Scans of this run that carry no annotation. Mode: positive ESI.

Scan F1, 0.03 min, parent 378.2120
strong (>30%): 378.2113 361.1711 360.2257 343.1594 248.1764 157.1179 141.1115 115.0426 113.0627 99.0786
medium (5-30%): 342.2387 336.3223 334.3812 327.1722 318.1091 315.3521 290.2569 271.0074 231.0408 227.2543 220.1678 203.1724 191.1909 187.2350 183.1209 179.1949 171.1294 159.1127 155.0954 139.0551 137.0801 127.1392 125.1375 123.1012 111.1240 85.0313

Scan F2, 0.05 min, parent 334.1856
strong (>30%): 317.1797 316.2658 101.1163
medium (5-30%): 299.1773 274.1370 271.1489 267.0979 257.1442 234.1108 229.2424 215.1757 204.0419 187.1631 171.1914 169.0576 167.0445 157.0757 155.0666 149.1346 141.0532 131.0310 125.0825 123.1288 113.0417 111.1470 109.1284 97.1064
weak (<5%): 318.2370 289.0520 283.1149 233.1363 153.1083 139.1662

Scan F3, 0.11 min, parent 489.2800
strong (>30%): 480.8217 472.2826 471.1795
medium (5-30%): 454.2339 453.4620 445.2016 444.2312 443.3571 431.2802 429.2740 428.3169 426.2245 425.3717 415.2759 412.4691 401.3646 397.3488 391.1317 389.2820 377.3203 373.2448 369.1838 361.2770 359.2543 343.2216 341.2080 329.1851 321.2795 299.1035 283.2173 271.0765 265.1525 263.2664 209.0991 194.9965 137.0727

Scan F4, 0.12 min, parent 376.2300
strong (>30%): 359.1537 341.1212 157.0688 99.1153
medium (5-30%): 358.4263 313.2186 299.1725 169.1270 141.0875 115.0839 113.0808 111.0273 97.1308
weak (<5%): 357.3845 331.2427 246.2639 123.1463 109.1186

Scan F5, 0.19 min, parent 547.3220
strong (>30%): 530.2991 529.4003 528.6028 417.2531
medium (5-30%): 539.0045 532.3773 515.2637 512.3947 511.1689 503.3963 489.4597 487.2330 485.0025 473.3995 471.2870 469.9182 459.1795 453.4152 449.1851 447.3110 433.3872 427.2509 414.8270 401.3294 399.3680 389.2708 362.2898 359.2773 313.2473 303.1790 271.1985 265.2764 227.1677 209.1452 177.1111 133.1240

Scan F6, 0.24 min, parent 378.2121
strong (>30%): 361.1461 360.2528 343.1646 248.2326 157.0655 141.1487 115.0334 113.1151 101.0359 99.0567 97.0325
medium (5-30%): 361.9286 359.2865 342.2648 327.2836 320.2307 318.2206 315.3734 314.2975 295.2599 256.9603 231.0584 201.2350 171.1245 169.1136 159.1707 155.1315 142.1889 138.9957 130.8952 125.0610 123.0942 111.1279 109.0792 95.1087 83.1049

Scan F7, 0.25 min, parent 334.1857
strong (>30%): 317.1670 316.2637 171.1596 115.0900
medium (5-30%): 306.1326 299.2696 289.1912 281.3222 276.3185 274.2708 267.1809 259.2103 257.1095 246.1070 243.1206 241.1949 215.1779 204.1667 187.0483 169.0950 167.0413 157.0251 155.1646 149.1433 141.0961 123.1458 113.0647 111.1348 109.1472 97.0986
weak (<5%): 285.1561 227.2902 183.0388 165.2014 143.0560 116.9820

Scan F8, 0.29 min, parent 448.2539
strong (>30%): 431.2328 318.1680
medium (5-30%): 430.4231 429.3506 413.2129 403.3284 395.2968 388.3386 385.2997 381.2768 371.2875 229.1511 204.0805 179.0987 169.0869 165.1094 157.0771 143.0387 141.1403 139.1467 137.1728 125.1393 123.0909 115.0651 113.0520 111.0575 109.0905 101.0729 99.0314 97.1274
weak (<5%): 397.3188 373.2055 243.0891 187.0587 131.0979 127.0592

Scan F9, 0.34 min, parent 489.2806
strong (>30%): 480.7400 472.3471 471.3615 429.1458
medium (5-30%): 470.6942 454.2772 453.4262 445.3039 444.3643 443.3499 431.2855 427.4015 413.2999 412.4030 401.2018 391.1551 385.2745 369.3067 359.2919 357.1590 329.2093 319.2176 317.3932 316.2795 305.2531 299.2770 297.1594 285.1380 283.1196 271.1854 267.2061 255.1704 253.0071 222.1076 211.1118 123.0646

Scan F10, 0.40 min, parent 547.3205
strong (>30%): 530.3362 529.4154 528.6078 512.2907 417.2373
medium (5-30%): 538.7933 515.5419 511.3254 503.2247 501.3869 489.3788 488.5705 487.1370 485.4257 473.3152 471.2646 470.2736 469.1644 459.2851 449.1049 443.3392 427.1930 415.2361 373.1701 361.2761 359.1991 341.0625 325.1400 319.1718 303.1866 302.2446 287.1208 277.2274 269.1993 245.2117 243.2092

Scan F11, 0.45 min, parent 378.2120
strong (>30%): 361.1576 360.1624 248.2246 157.0083 115.0880 113.1363 99.0278 97.0966
medium (5-30%): 350.2704 343.2022 333.0551 327.3680 325.1736 318.2971 315.1250 303.3372 286.9138 272.9580 256.9605 231.1666 215.0502 206.0828 171.1706 159.1026 155.0583 153.0947 142.1331 141.1562 139.0720 137.1539 131.0236 111.0939 109.1154 95.0554 85.1138 83.1057

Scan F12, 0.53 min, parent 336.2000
strong (>30%): 319.2425 318.2222
medium (5-30%): 301.2115 300.2300 294.1700 291.1691 290.2861 276.0854 274.3151 269.2022 222.2498 206.2020 171.1851 167.1611 164.0934 131.1053 123.1403 115.1505 97.1097
weak (<5%): 285.2216 247.2664 220.2437 218.2402 209.1864 190.2099 155.1916 139.0930 137.1510

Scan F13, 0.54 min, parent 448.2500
strong (>30%): 431.2129 318.1726
medium (5-30%): 430.3067 429.2794 413.2908 403.2674 388.2582 385.2590 373.2650 371.1729 301.1881 204.1978 187.0680 181.2149 171.1129 169.0434 157.0736 155.0245 141.0911 125.1005 123.0843 115.0869 113.0017 111.0881 108.9809 101.0866 99.0763 97.0457
weak (<5%): 432.1424 397.2575 381.2031 328.1199 179.1391

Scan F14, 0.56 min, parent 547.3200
strong (>30%): 530.3588 529.3757 528.6597 512.2645 417.2663
medium (5-30%): 538.6141 515.3903 511.2971 503.3532 501.4704 494.3839 489.3937 488.7143 487.3004 485.4578 483.7968 473.2820 471.3756 470.4156 459.3964 449.1216 443.2410 427.2621 412.1512 403.2766 371.2885 362.2340 359.2498 357.2162 347.2573 341.1883 325.2069 285.0110 273.1811 211.0888 169.1754

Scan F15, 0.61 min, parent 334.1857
strong (>30%): 317.1067 316.1400
medium (5-30%): 299.1826 274.1729 257.1800 243.1787 215.1875 204.1301 171.0959 169.1569 167.1395 157.0241 155.0840 149.0400 141.1442 125.1413 123.1228 113.0743 109.0988 101.0315 99.1066 97.1027
weak (<5%): 267.1525 218.1746 158.9828 153.1936 139.0616 131.0029 95.0294

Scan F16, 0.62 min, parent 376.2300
strong (>30%): 359.1662 341.1355 157.1062 99.0251
medium (5-30%): 358.4142 357.6907 331.1649 313.1191 299.1531 246.1571 171.0475 169.0683 123.0394 115.0312 113.0571 111.1043 97.0659
weak (<5%): 316.1337 141.0695 137.0444 109.1415 101.1368

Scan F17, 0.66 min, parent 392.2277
strong (>30%): 375.1737 374.2916
medium (5-30%): 373.2415 357.1701 356.3632 348.0355 347.2615 341.2750 334.2767 333.1331 332.2701 329.2486 315.2379 301.2033 293.9152 262.1887 219.1914 204.1937 171.0206 169.0870 167.1598 157.0595 149.1228 141.1765 137.1504 127.1265 123.0806 115.1050 113.0320 111.1308 109.0510 101.1133 99.1111 97.1173
weak (<5%): 346.3851 276.0665

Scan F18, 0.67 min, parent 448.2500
strong (>30%): 431.2072 413.1075 318.1813
medium (5-30%): 430.4596 385.1576 381.2614 371.1882 243.1187 229.0314 204.1309 181.1410 171.1983 169.0828 157.0237 153.1808 141.1508 139.0367 123.0437 115.0547 113.0215 111.1104 101.1123 99.0644 97.0460
weak (<5%): 397.2230 395.0714 388.3182 215.2197 187.1314 131.0521 125.1070

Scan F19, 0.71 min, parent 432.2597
strong (>30%): 416.2740 415.3197
medium (5-30%): 414.6520 398.1949 397.3078 389.3742 387.3761 375.2167 373.1055 345.2560 335.2495 329.2977 323.0056 321.0577 319.0554 313.2463 303.2504 123.0511
weak (<5%): 370.2180

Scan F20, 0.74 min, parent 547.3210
strong (>30%): 530.2600 529.3422 528.7230 417.3160
medium (5-30%): 512.3463 511.3753 503.3445 501.3822 489.3946 487.2528 485.4259 484.3355 473.2815 472.2712 471.3584 470.4083 469.4658 459.4334 449.0998 427.2802 401.1042 389.1801 375.1050 374.1732 371.3697 362.2312 361.2279 340.9854 317.2600 303.2757 287.2484 284.9584 269.1063 245.1409 229.1960 195.1391

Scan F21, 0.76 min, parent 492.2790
strong (>30%): 475.3116 474.4719 457.3153 362.3321
medium (5-30%): 473.3360 447.2654 445.2639 441.3069 439.2566 432.3504 429.1013 425.3240 414.9706 345.1588 327.1504 319.1619 304.2672 301.1015 273.2420 247.9756 227.0806 171.1538 169.0882 157.0129 155.1616 141.1288 139.0516 131.0618 127.0647 125.0896 123.1199 115.1340 113.0828 111.0695 109.1289 99.1300

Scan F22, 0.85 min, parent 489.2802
strong (>30%): 480.7367 472.1918 471.2581
medium (5-30%): 470.4038 455.2019 454.2814 453.1574 445.1596 444.2900 443.1480 431.2881 429.1271 427.2955 426.2504 415.2800 413.3884 412.3008 401.2888 391.0335 389.2061 383.8693 369.2303 359.1883 357.1367 341.1793 297.1441 287.1903 285.1715 283.1482 281.2648 271.2928 255.0449 211.2024 191.1396 181.1335 122.9984

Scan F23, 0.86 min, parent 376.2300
strong (>30%): 359.2018 341.1552 157.0272 99.0497
medium (5-30%): 358.3478 331.2673 316.1774 313.1523 299.2190 169.0775 123.1423 115.0781 113.1036 111.1314 101.0763 97.0833
weak (<5%): 301.2377 214.9725 181.1595

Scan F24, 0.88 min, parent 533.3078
strong (>30%): 524.8409 516.2277 515.1653 475.3312 403.3584
medium (5-30%): 527.3340 521.6824 501.3214 498.2890 497.3948 489.1971 487.3293 473.3286 472.4727 471.4059 459.2853 457.2637 456.3712 445.2860 443.0105 435.1861 433.2158 415.3843 413.0814 401.2392 387.2435 375.0663 360.1277 347.1589 345.1731 343.2543 315.1555 301.1743 267.2410 255.1401 123.1513

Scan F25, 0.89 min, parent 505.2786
strong (>30%): 489.2448 488.3967 471.1980
medium (5-30%): 487.5192 469.9420 461.7810 455.3177 448.3370 447.2691 446.3946 443.3068 431.3056 430.5207 376.1149 333.1989 315.1931 301.2534 300.2169 287.2466 243.0234 229.2303 211.1199 179.2258 169.0504 157.0101 153.1440 151.0823 141.0337 139.0667 127.1169 125.0887 123.0882 115.1114 113.0825 111.0393 99.1069

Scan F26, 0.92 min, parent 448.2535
strong (>30%): 431.2239 430.4532 413.2320 318.1724
medium (5-30%): 403.2827 397.2162 388.1495 385.1099 381.2491 371.3024 301.1222 243.1823 215.1104 204.1085 187.0222 171.1564 169.0680 167.1997 157.1058 155.1389 143.1059 141.0485 137.0362 126.9697 125.0405 123.0534 115.1282 113.0142 111.0882 109.0482 101.1348 99.0934 97.0851
weak (<5%): 229.2380 164.9832 135.0685

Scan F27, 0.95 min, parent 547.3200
strong (>30%): 530.3101 529.4941 528.8817 512.4238 489.3195 487.2779 459.4095 449.0967 417.3726
medium (5-30%): 538.0296 519.2350 515.3682 511.6833 503.3051 485.3210 473.3370 472.3040 470.1794 443.2314 427.2772 415.3952 405.2867 403.3097 401.2755 385.3774 373.2574 361.1193 359.2617 357.2059 345.3182 343.1510 333.2385 329.2029 300.2564 245.1921 181.1442

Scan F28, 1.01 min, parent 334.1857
strong (>30%): 317.1628 316.2482
medium (5-30%): 299.1285 276.2445 274.2595 271.1339 257.3015 229.1754 215.2321 204.2392 187.1470 171.0748 169.1055 167.0579 157.1679 155.2024 149.1537 141.1746 139.0400 131.0761 123.1387 113.1051 111.0594 101.1255 99.0485
weak (<5%): 289.2407

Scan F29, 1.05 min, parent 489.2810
strong (>30%): 480.8799 472.3611 471.2905
medium (5-30%): 470.3795 454.2313 453.2715 445.3996 444.3932 443.3578 435.3765 431.3472 429.2469 427.4754 425.3165 415.3404 414.2727 412.3604 401.2632 395.3939 391.2618 389.3397 385.2918 383.9231 369.1946 367.1756 359.1385 347.3655 313.3482 303.2764 299.1558 297.2256 285.1097 283.2549 281.3303 273.2512 255.0678

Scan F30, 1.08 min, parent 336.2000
strong (>30%): 319.2067 318.1601
medium (5-30%): 301.2067 300.3214 291.1479 290.1903 285.1234 278.2559 277.1557 276.0661 274.2709 248.2283 243.1926 222.2082 201.0680 166.0865 164.1391 122.9980 115.1203 111.0706 101.1177 99.1122
weak (<5%): 327.6959 272.2203 189.1176 179.2312 169.1881 162.0362 157.0631 138.1402 113.0923

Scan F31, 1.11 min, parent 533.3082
strong (>30%): 524.8463 516.2737 515.2213 473.3062
medium (5-30%): 522.1453 498.2805 497.3373 489.2858 487.4627 475.2509 470.3231 459.3498 457.4265 456.2235 445.2843 439.3701 435.2009 433.2347 419.2814 417.2241 413.2580 403.2221 391.3202 389.3190 363.3126 360.2225 347.1412 343.2559 319.0967 311.0852 291.2378 269.1408 255.0844 213.1214 155.0658 123.1114

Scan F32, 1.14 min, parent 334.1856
strong (>30%): 317.2213 316.1697
medium (5-30%): 299.2257 298.2525 274.2654 271.2391 215.2451 204.1847 171.1719 169.1415 167.1227 157.1329 155.1914 149.0918 125.1291 123.1256 115.1429 113.1439 111.1241 109.1218 101.1362 99.1263
weak (<5%): 289.2721 256.3065 187.1978 181.2114 164.1856 159.1778 141.1645 137.1468 131.0614

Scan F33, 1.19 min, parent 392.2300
strong (>30%): 375.1978 374.2960 157.0881
medium (5-30%): 373.3933 357.3280 341.3059 332.1985 329.3104 318.2587 280.0419 270.9965 262.1453 185.1630 171.1219 169.0757 149.0313 141.0668 139.1365 131.1378 127.1692 123.1511 115.1255 111.1214 109.0555 99.0344 97.0904
weak (<5%): 333.2805 315.1413 304.2071 195.1430 167.1175 149.9532 137.1028

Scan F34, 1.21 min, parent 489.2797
strong (>30%): 480.9047 472.2596 471.3333 470.6527
medium (5-30%): 455.3141 454.3459 453.4403 445.3258 444.5037 443.4390 431.2113 430.1060 429.0906 427.4440 413.4704 401.2407 398.6897 391.0623 373.3010 369.2705 359.2564 357.2278 345.1789 341.3606 333.2738 331.3040 329.0446 327.2854 299.1563 289.0922 283.1407 255.1738 243.2172 223.1618 181.1021 123.0206

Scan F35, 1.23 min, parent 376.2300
strong (>30%): 359.1917 341.1324 157.0495 99.0697
medium (5-30%): 358.4075 331.2283 299.1657 169.1222 141.0435 125.1100 115.1091 113.1270 111.1101
weak (<5%): 325.3020 316.2821 246.1194 123.1497

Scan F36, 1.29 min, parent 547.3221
strong (>30%): 530.2781 529.1078 417.2661
medium (5-30%): 532.2889 512.3369 511.2598 503.4730 501.4743 496.3658 489.1105 487.4578 486.8106 473.3080 471.4045 470.3273 459.3323 453.3531 449.0861 447.2845 443.4232 433.4143 427.2542 415.2000 401.2538 387.3645 375.2245 374.3146 361.2388 359.2217 357.2625 341.3995 303.1724 289.1689 284.9460 249.2594 245.1491

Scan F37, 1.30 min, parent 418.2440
strong (>30%): 402.1940 401.2327
medium (5-30%): 384.2645 383.3564 373.2474 361.2026 359.2704 331.1476 319.0720 317.1123 305.2022 275.2205 265.1919 123.1256
weak (<5%): 377.2831 363.1018 356.3497 345.1885 342.2637 321.1656 298.9630 171.1959

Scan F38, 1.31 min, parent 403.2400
strong (>30%): 386.2834 385.2570
medium (5-30%): 375.2700 368.1436 367.3697 361.2722 359.1639 358.2903 357.3386 347.3078 345.1911 343.1806 341.2991 340.2668 329.2108 326.1949 315.1121 313.2382 307.3281 304.9636 297.1400 275.2769 273.1327 271.1776 255.0937 247.2189 227.1330 193.0893 153.0656 123.0307
weak (<5%): 339.3209 311.2365 289.1197 169.0773 139.0695 113.1061

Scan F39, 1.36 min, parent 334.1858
strong (>30%): 317.1787 316.2888 171.1684 97.1170
medium (5-30%): 299.2457 298.2635 289.1811 271.2666 246.2547 215.2233 204.1342 187.1467 169.1344 167.0783 157.0704 155.1054 149.0940 143.1580 141.1663 139.1511 137.1124 123.0944 113.0824 111.1472 99.1192 94.9955
weak (<5%): 267.2612 183.2065 179.1335 84.9716

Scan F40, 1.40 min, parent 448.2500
strong (>30%): 431.2140 413.1785
medium (5-30%): 430.3085 429.2085 403.2509 397.2307 388.2224 385.2735 373.2517 371.2681 318.1891 301.1963 243.1037 229.1242 204.0925 187.1245 181.1650 169.0281 165.1161 156.9962 155.0695 141.0696 136.9920 126.9965 125.0883 123.0831 115.0511 113.0594 111.1093 109.0807 99.0873 97.1245
weak (<5%): 167.0348 150.8786 142.9344

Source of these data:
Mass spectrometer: LTQ Velos ETD
Run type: blank
Method: LC-MS/MS lipidomics, positive mode
Data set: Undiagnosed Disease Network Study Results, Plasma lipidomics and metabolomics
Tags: metabolomics, lipidomics, rare disease, undiagnosed diseases, plasma
